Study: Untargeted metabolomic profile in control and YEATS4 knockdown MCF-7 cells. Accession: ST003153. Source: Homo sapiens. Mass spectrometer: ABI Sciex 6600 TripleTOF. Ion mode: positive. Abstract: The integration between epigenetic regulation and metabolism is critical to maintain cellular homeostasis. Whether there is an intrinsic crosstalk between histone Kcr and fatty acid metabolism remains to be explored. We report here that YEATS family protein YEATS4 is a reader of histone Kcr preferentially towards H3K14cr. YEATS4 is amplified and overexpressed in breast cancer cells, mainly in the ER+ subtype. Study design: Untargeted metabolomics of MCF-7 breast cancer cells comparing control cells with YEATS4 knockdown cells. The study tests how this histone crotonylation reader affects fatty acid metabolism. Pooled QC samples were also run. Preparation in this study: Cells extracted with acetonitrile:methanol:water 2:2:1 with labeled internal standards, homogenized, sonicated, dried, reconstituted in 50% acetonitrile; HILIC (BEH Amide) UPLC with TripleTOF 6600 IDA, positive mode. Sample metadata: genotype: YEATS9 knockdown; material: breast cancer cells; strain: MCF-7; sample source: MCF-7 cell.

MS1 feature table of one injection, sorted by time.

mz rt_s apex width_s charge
664.143 378 2.6e3 2 -
215.056 378 2.5e3 6 -
322.084 378 2.4e3 7 -
288.075 378 2.0e3 5 -
323.118 378 1.6e3 4 -
333.582 378 1.4e3 4 -
537.188 378 1.4e3 11 -
74.025 379 9.3e3 3 -
659.166 379 6.1e3 5 1
479.095 379 5.4e3 4 -
675.134 379 4.2e3 6 1
279.171 379 4.1e3 6 -
369.228 379 3.7e3 9 -
613.185 379 3.3e3 6 1
467.243 379 3.1e3 8 1
679.382 379 3.0e3 4 -
319.059 379 2.9e3 3 -
71.953 379 2.9e3 3 -
386.083 379 2.6e3 3 -
681.148 379 2.3e3 6 1
998.195 379 2.0e3 4 1
164.024 379 1.9e3 3 -
225.215 379 1.8e3 6 -
583.307 379 1.7e3 6 -
673.362 379 1.4e3 6 1
480.093 379 1.4e3 3 -
822.449 379 1.4e3 3 1
476.181 379 5.8e3 4 -
391.235 379 4.5e3 3 1
414.178 379 2.9e3 5 -
697.117 379 2.3e3 7 1
982.231 379 2.1e3 4 -
571.280 379 1.8e3 4 -
1004.213 379 1.7e3 5 1
356.091 379 1.5e3 8 -
343.137 380 1.3e4 5 1
325.125 380 1.3e4 5 -
360.164 380 5.0e3 6 -
160.085 380 4.0e3 14 -
490.197 380 3.9e3 7 -
247.103 380 3.1e3 3 -
333.225 380 2.2e3 4 -
714.401 380 1.8e3 3 -
327.020 380 1.7e3 32 -
462.196 380 1.7e3 4 -
166.059 380 1.5e3 22 -
252.180 380 1.5e3 7 -
587.202 380 1.4e3 5 -
381.095 381 1.4e4 4 1
358.140 381 8.7e3 3 -
163.065 381 5.7e3 5 -
364.143 381 4.8e3 4 -
373.224 381 3.4e3 6 -
707.252 381 2.7e3 3 -
399.160 381 2.6e3 18 -
715.238 381 2.6e3 3 -
517.272 381 2.5e3 3 -
346.177 381 2.4e3 4 -
534.162 381 2.4e3 4 1
357.229 381 2.2e3 3 -
469.098 381 2.0e3 4 -
171.998 381 2.0e3 6 -
262.060 381 1.9e3 9 -
359.138 381 1.7e3 5 -
319.055 381 1.5e3 3 -
416.242 381 6.4e3 3 -
222.900 381 2.9e3 14 -
255.107 381 2.0e3 21 -
533.325 381 1.9e3 5 -
375.242 381 1.7e3 7 -
321.135 382 5.2e3 4 -
284.170 382 4.8e3 7 1
288.131 382 4.2e3 9 -
610.294 382 2.5e3 3 -
324.130 382 2.4e3 5 -
129.069 382 2.3e3 36 -
340.104 382 2.1e3 5 -
105.956 382 1.7e3 12 -
302.147 383 1.2e4 5 1
355.026 383 1.2e4 3 -
162.118 383 1.1e4 22 -
357.023 383 6.7e3 3 1
131.965 383 2.4e3 19 -
237.205 383 1.7e3 79 -
312.127 383 1.5e3 4 -
323.158 383 1.5e3 3 -
459.190 383 7.0e3 3 1
74.062 383 5.0e3 19 -
496.173 383 4.7e3 3 1
476.265 383 3.2e3 3 -
217.115 383 2.9e3 85 -
272.182 384 9.9e3 4 1
304.197 384 4.0e3 4 -
144.070 384 3.9e3 3 -
437.206 384 3.3e3 4 -
389.230 384 2.3e3 3 1
355.212 384 1.7e3 9 -
367.080 384 1.6e3 20 -
443.231 384 1.4e3 3 -
730.402 384 1.4e3 3 -
280.103 385 8.4e3 21 1
171.101 385 2.5e3 20 -
230.130 385 1.8e3 14 -
152.075 385 1.6e3 28 -
951.130 385 1.4e3 3 -
457.130 385 1.4e3 7 -
198.092 385 1.1e4 17 1
252.117 385 5.9e3 4 -
348.083 385 5.2e3 8 -
352.069 385 2.9e3 24 -
233.923 385 2.7e3 14 -
275.064 385 2.5e3 3 -
296.078 385 2.4e3 19 -
235.921 385 2.1e3 16 -
433.221 385 1.9e3 3 -
951.332 385 1.6e3 3 -
329.019 385 1.5e3 32 -
573.785 385 1.4e3 3 2
429.214 385 1.4e3 6 -
347.206 386 4.1e3 4 -
220.902 386 2.9e3 16 -
103.958 386 2.8e3 21 -
62.930 386 1.6e3 21 -
260.182 387 8.3e3 6 -
214.066 387 3.1e3 15 -
201.205 387 3.0e3 4 -
353.949 387 2.9e3 21 -
560.102 387 1.9e3 4 -
152.074 387 1.9e3 9 -
355.948 387 1.5e3 24 -
415.161 387 9.6e3 4 1
1059.605 387 6.4e3 4 3
219.105 387 3.9e3 4 -
431.134 387 3.6e3 4 -
1083.290 388 2.4e3 4 3
316.163 388 2.4e3 5 -
773.893 388 1.6e3 4 2
314.185 388 1.5e3 13 -
759.443 389 5.1e3 5 1
380.224 389 4.0e3 4 1
387.201 389 3.0e3 4 -
187.078 389 2.1e3 4 -
1135.513 389 1.8e3 4 1
545.352 389 1.6e3 12 1
889.027 389 1.6e3 5 -
256.104 390 5.4e3 7 -
227.111 390 4.5e3 4 -
862.498 390 2.1e3 5 2
873.492 390 1.5e3 4 2
897.136 390 1.5e3 5 3
285.131 390 6.0e3 5 -
178.064 390 2.5e3 17 -
473.219 390 2.4e3 4 -
144.987 390 2.3e3 21 -
474.279 390 1.8e3 10 -
888.156 390 1.7e3 5 3
904.464 390 1.5e3 5 3
889.810 390 1.4e3 5 3
175.125 391 5.5e3 25 -
495.201 391 3.6e3 4 1
261.154 391 2.6e3 3 -
551.265 391 2.4e3 4 1
235.101 391 2.1e3 5 -
681.351 391 2.0e3 4 2
1196.622 391 1.9e3 3 1
670.362 391 1.6e3 4 2
513.146 392 3.3e3 3 -
450.146 392 2.7e3 3 -
270.155 392 2.3e3 9 -
267.105 392 2.1e3 4 -
486.270 392 1.6e3 5 -
276.130 393 8.4e3 5 1
536.134 393 4.2e3 3 -
260.063 393 3.8e3 3 -
634.355 393 2.6e3 8 1
373.186 393 2.4e3 3 -
241.139 393 1.9e3 5 -
106.053 393 1.7e3 4 -
218.157 393 1.5e3 6 -
558.115 393 1.4e3 4 -
316.163 393 7.2e3 3 -
399.203 393 7.2e3 4 1
622.307 393 4.7e3 4 1
249.118 393 4.1e3 3 -
600.323 393 2.9e3 4 -
298.112 393 2.4e3 6 -
445.172 393 1.7e3 3 -
417.226 394 4.2e3 3 -
441.189 394 4.1e3 4 -
412.716 394 3.3e3 4 2
355.106 394 3.0e3 6 -
472.296 394 2.8e3 3 -
463.170 394 2.1e3 4 -
347.100 395 1.3e4 4 -
177.039 395 1.2e4 14 -
204.094 395 3.8e3 6 -
359.171 395 3.1e3 5 -
342.180 395 2.9e3 5 -
236.651 395 2.9e3 5 -
444.262 395 2.2e3 5 -
548.298 395 1.9e3 5 2
221.084 395 1.6e3 3 -
824.426 395 1.5e3 5 1
435.105 395 1.4e3 4 -
72.082 395 1.4e3 27 -
458.255 396 1.5e4 4 1
351.109 396 8.5e3 4 -
98.978 396 7.5e3 32 -
345.098 396 6.0e3 9 -
387.168 396 3.3e3 3 -
363.165 396 2.7e3 4 -
488.258 396 2.2e3 3 -
473.778 396 1.8e3 10 -
409.151 396 1.8e3 3 -
1095.595 396 1.7e3 4 1
809.412 396 1.6e3 3 2
182.086 396 1.5e3 28 -
343.223 396 1.4e3 8 -
332.088 397 6.9e3 10 -
419.205 397 5.8e3 3 -
388.210 397 3.2e3 3 -
606.192 397 2.6e3 3 1
399.160 397 2.0e3 6 -
786.224 397 1.9e3 3 -
733.325 397 1.8e3 4 1
673.391 397 1.8e3 6 1
786.474 397 1.8e3 4 -
1047.629 397 1.6e3 3 3
1055.627 397 1.5e3 3 -
960.459 397 1.1e4 4 1
286.152 397 3.4e3 5 -
982.442 397 2.8e3 4 -
909.481 397 1.8e3 6 -
455.244 397 1.5e3 4 2
560.103 398 7.0e3 3 1
302.146 398 6.4e3 6 1
808.430 398 4.5e3 4 1
602.258 398 4.5e3 4 -
210.094 398 3.8e3 5 -
249.105 398 3.5e3 3 -
529.332 398 3.4e3 5 1
317.205 398 2.7e3 6 -
347.218 398 1.7e3 6 -
433.209 398 1.5e3 4 -
262.161 399 1.4e4 5 1
274.114 399 4.3e3 5 -
530.802 399 4.0e3 4 2
275.145 399 2.8e3 3 -
486.246 399 2.5e3 6 -
1060.601 399 1.5e3 5 -
361.186 400 9.3e3 2 -
205.093 400 7.7e3 19 -
250.996 400 4.5e3 24 -
666.160 400 3.8e3 7 1
248.170 400 2.7e3 5 -
300.166 400 2.3e3 10 -
1002.898 400 2.2e3 3 3
486.252 400 1.8e3 5 -
470.280 400 1.7e3 4 -
187.078 400 1.6e3 3 -
385.187 401 1.2e4 3 -
244.175 401 4.0e3 5 -
361.072 401 1.6e3 10 -
432.238 401 1.4e3 4 -
458.291 401 9.7e3 4 1
474.276 401 7.1e3 2 1
375.130 401 4.2e3 3 -
328.125 401 2.7e3 3 -
601.360 401 1.4e3 15 1
1031.499 402 1.1e4 3 1
472.181 402 5.3e3 3 -
671.353 402 3.5e3 4 -
1053.480 402 3.4e3 3 -
969.591 402 3.2e3 4 3
387.168 402 3.1e3 5 -
289.173 402 3.0e3 3 -
397.180 402 2.9e3 9 -
374.231 402 2.6e3 3 -
740.387 402 2.2e3 3 1
578.324 402 1.6e3 3 -
345.120 403 1.4e4 4 -
132.070 403 5.4e3 5 -
727.696 403 4.3e3 4 2
396.156 403 3.9e3 4 -
727.445 403 3.8e3 3 2
304.072 403 3.6e3 5 -
292.115 403 2.8e3 6 -
403.210 403 2.8e3 2 -
338.079 403 2.7e3 3 -
442.167 403 2.5e3 4 -
495.122 403 2.0e3 3 -
550.150 403 1.9e3 4 -
450.201 403 1.6e3 5 -
344.080 404 1.1e4 4 -
521.122 404 6.9e3 4 1
391.198 404 6.1e3 3 -
289.060 404 4.8e3 34 -
112.054 404 4.5e3 4 -
468.112 404 3.5e3 4 -
587.144 404 2.5e3 4 -
83.012 404 2.3e3 7 -
504.046 404 1.9e3 3 -
172.972 404 1.5e3 3 -
336.100 404 1.5e3 4 -
504.252 404 1.4e3 3 -
430.248 405 1.5e4 5 1
370.066 405 1.0e4 4 -
556.293 405 4.8e3 6 2
452.062 405 4.8e3 4 -
695.160 405 3.8e3 10 1
113.003 405 2.5e3 8 -
492.212 405 2.0e3 4 -
410.008 405 1.7e3 3 -
470.163 405 7.2e3 5 1
282.130 405 6.2e3 4 1
433.223 405 5.4e3 5 1
977.176 405 3.6e3 6 1
137.070 405 3.6e3 12 -
252.117 405 3.3e3 20 -
119.039 405 3.2e3 11 -
191.073 405 3.1e3 3 -
341.195 405 2.4e3 30 -
652.080 405 2.4e3 4 -
323.114 405 2.2e3 14 -
694.155 405 2.1e3 4 -
439.236 405 1.9e3 6 -
386.033 405 1.9e3 13 -
266.099 405 1.6e3 16 -
425.222 405 1.5e3 4 -
993.147 405 1.4e3 5 -
444.188 406 4.8e3 4 1
798.181 406 2.9e3 3 -
629.160 406 2.9e3 3 -
915.211 406 2.6e3 5 1
408.186 407 1.3e4 5 1
646.064 407 1.3e4 5 1
811.203 407 1.2e4 3 1
1034.120 407 4.8e3 5 1
831.028 407 4.8e3 5 -
1029.162 407 4.6e3 3 1
741.158 407 3.2e3 5 1
69.035 407 2.1e3 3 -
1050.085 407 2.0e3 5 1
274.982 407 1.9e3 4 -
1156.125 407 1.6e3 5 -
920.183 407 1.5e3 3 2
137.642 407 1.4e3 3 -
826.074 407 9.4e3 3 1
325.056 407 9.2e3 5 1
127.043 407 5.9e3 5 -
109.031 407 5.5e3 5 -
572.090 407 3.1e3 5 -
98.063 408 8.3e3 4 -
427.007 408 6.1e3 3 -
97.031 408 4.7e3 6 -
108.047 408 4.6e3 3 -
339.157 408 1.7e3 6 -
150.059 408 1.7e3 4 -
380.716 409 2.7e3 7 -
551.171 409 2.7e3 6 -
567.154 409 2.5e3 7 -
251.008 409 2.3e3 5 -
752.104 409 2.1e3 5 1
80.976 410 7.0e3 7 -
1068.167 410 6.4e3 3 1
488.256 410 4.6e3 4 1
471.248 410 3.3e3 5 -
262.113 410 2.5e3 4 -
780.134 410 2.2e3 5 1
423.172 410 2.0e3 4 -
529.084 410 1.9e3 5 -
527.304 410 1.6e3 3 -
430.250 410 1.4e3 7 -
380.137 410 3.3e3 5 -
836.167 410 3.0e3 3 1
747.375 410 2.1e3 3 -
523.571 410 1.6e3 4 -
232.091 411 1.4e4 5 -
1011.227 411 1.0e4 5 -
769.127 411 5.2e3 5 2
675.130 411 4.8e3 4 2
724.117 411 3.7e3 5 1
1006.705 411 3.6e3 3 1
444.107 411 3.4e3 3 -
858.148 411 2.8e3 5 1
250.103 411 2.6e3 7 -
1015.194 411 2.5e3 3 -
752.061 411 2.5e3 5 1
690.141 411 2.3e3 3 -
210.975 411 2.2e3 9 -
645.332 411 2.1e3 3 -
437.562 411 2.1e3 3 -
1013.228 411 1.9e3 3 -
761.148 411 1.9e3 3 -
1033.204 411 1.8e3 5 1
125.066 411 1.5e3 4 -
387.215 411 1.5e3 9 -
1046.134 411 1.5e3 4 -
238.190 411 1.4e3 7 -
531.159 411 1.4e3 7 -
